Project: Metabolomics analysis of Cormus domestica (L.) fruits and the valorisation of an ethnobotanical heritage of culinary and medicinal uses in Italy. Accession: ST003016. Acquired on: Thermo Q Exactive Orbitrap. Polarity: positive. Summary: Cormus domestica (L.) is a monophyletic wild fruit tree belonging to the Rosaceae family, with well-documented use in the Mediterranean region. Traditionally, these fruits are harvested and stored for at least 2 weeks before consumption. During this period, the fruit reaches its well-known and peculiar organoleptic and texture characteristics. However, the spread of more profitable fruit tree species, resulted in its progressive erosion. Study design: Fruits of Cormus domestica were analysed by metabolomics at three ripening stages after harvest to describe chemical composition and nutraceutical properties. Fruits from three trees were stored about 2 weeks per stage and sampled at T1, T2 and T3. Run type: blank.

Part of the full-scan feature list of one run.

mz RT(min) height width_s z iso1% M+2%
230.1748 7.16 8.0e5 3 - - -
259.1472 7.16 5.8e5 4 - - -
252.0452 7.16 6.0e5 4 - - -
231.1159 7.16 5.3e5 3 - - -
265.1772 7.17 7.7e5 5 - - -
615.8543 7.17 7.5e5 2 2 55 -
178.1588 7.17 7.3e5 4 - - -
613.3767 7.17 5.7e5 1 - - -
271.1301 7.17 4.8e5 3 - - -
418.2324 7.17 4.6e5 2 3 76 -
269.1744 7.18 4.9e5 11 - - -
563.8126 7.18 1.0e6 2 - - -
561.3350 7.18 7.3e5 2 - - -
240.1672 7.18 5.8e5 4 - - -
217.1194 7.18 5.6e5 3 - - -
387.2348 7.18 4.4e5 4 - - -
123.0802 7.19 2.8e6 4 - - -
88.0755 7.19 2.1e6 240 - - -
315.1776 7.19 6.9e5 4 - - -
302.2323 7.20 1.8e6 4 - - -
221.1533 7.20 1.1e6 6 - - -
271.1525 7.20 4.4e5 7 - - -
249.1094 7.21 5.1e5 4 - - -
277.1408 7.21 2.7e6 4 1 17 -
247.0913 7.21 9.6e5 3 - - -
287.0802 7.21 6.1e5 5 - - -
209.1534 7.21 4.9e5 3 - - -
220.1540 7.22 1.9e6 4 - - -
185.1173 7.22 1.5e6 4 - - -
300.2167 7.22 1.3e6 3 - - -
255.1587 7.22 1.0e6 4 - - -
248.1853 7.22 9.1e5 4 - - -
432.9081 7.22 6.6e5 2 3 73 -
637.8675 7.23 5.7e5 1 - - -
431.2562 7.23 5.9e5 2 3 58 -
269.1356 7.24 9.1e5 4 - - -
585.8257 7.24 8.2e5 2 2 58 -
583.3478 7.24 6.6e5 1 - - -
276.1803 7.25 7.4e5 3 - - -
304.2116 7.25 6.8e5 3 - - -
281.1357 7.25 2.0e6 3 - - -
283.1513 7.25 6.3e5 4 - - -
235.1689 7.26 2.1e6 4 1 17 -
257.1508 7.26 7.5e5 3 - - -
141.1272 7.26 5.6e5 7 - - -
144.1381 7.27 2.1e6 9 - - -
153.0542 7.27 5.2e5 4 - - -
209.1506 7.27 2.3e6 4 - - -
151.1479 7.27 1.2e6 4 - - -
445.9317 7.27 8.3e5 1 3 83 -
139.0387 7.27 5.5e5 11 - - -
169.1584 7.28 1.1e6 4 - - -
447.5833 7.28 8.2e5 1 - - -
261.1458 7.28 1.0e6 4 - - -
204.1592 7.28 8.1e5 5 - - -
264.2166 7.28 5.9e5 4 - - -
153.0543 7.29 5.2e5 4 - - -
257.1145 7.29 4.7e5 4 - - -
607.8388 7.29 6.2e5 2 2 56 -
186.1486 7.30 7.8e5 5 - - -
139.0387 7.31 5.4e5 4 - - -
285.1670 7.31 7.0e5 4 - - -
143.9965 7.32 1.3e6 206 - - -
460.6069 7.32 9.0e5 2 3 71 -
462.2588 7.32 8.8e5 2 3 70 -
215.1639 7.33 1.3e6 6 - - -
200.1642 7.33 7.2e5 4 - - -
272.1853 7.33 5.5e5 3 - - -
300.2166 7.34 8.7e5 3 - - -
277.1407 7.34 1.4e6 4 - - -
230.1748 7.34 7.3e5 3 - - -
629.8519 7.35 6.0e5 2 - - -
252.1567 7.35 5.6e5 3 - - -
212.1642 7.35 4.7e5 4 - - -
255.1565 7.36 1.4e6 4 - - -
153.0541 7.36 5.7e5 4 - - -
139.0387 7.36 5.3e5 4 - - -
214.2162 7.37 1.5e6 3 - - -
476.9342 7.37 8.8e5 2 3 49 -
475.2825 7.37 6.5e5 2 3 99 -
307.1513 7.40 8.0e5 4 - - -
209.1536 7.40 5.4e5 10 - - -
236.1618 7.40 5.2e5 3 - - -
268.1881 7.40 6.4e5 3 - - -
442.2395 7.40 5.5e5 1 - - -
153.0543 7.40 4.9e5 2 - - -
153.9482 7.41 1.2e6 260 - - -
337.1980 7.41 5.3e5 8 - - -
489.9578 7.41 8.3e5 2 3 58 -
491.6097 7.42 7.5e5 2 3 67 -
493.2614 7.42 5.4e5 2 - - -
248.1853 7.42 8.9e5 4 - - -
179.1037 7.43 3.0e6 5 1 12 -
157.1221 7.43 2.5e6 6 1 12 -
139.1115 7.43 2.5e6 7 - - -
192.1742 7.43 1.0e6 3 - - -
313.1619 7.43 4.8e5 3 - - -
390.2539 7.43 7.9e5 6 - - -
229.1197 7.43 7.7e5 4 - - -
189.1119 7.43 7.3e5 4 - - -
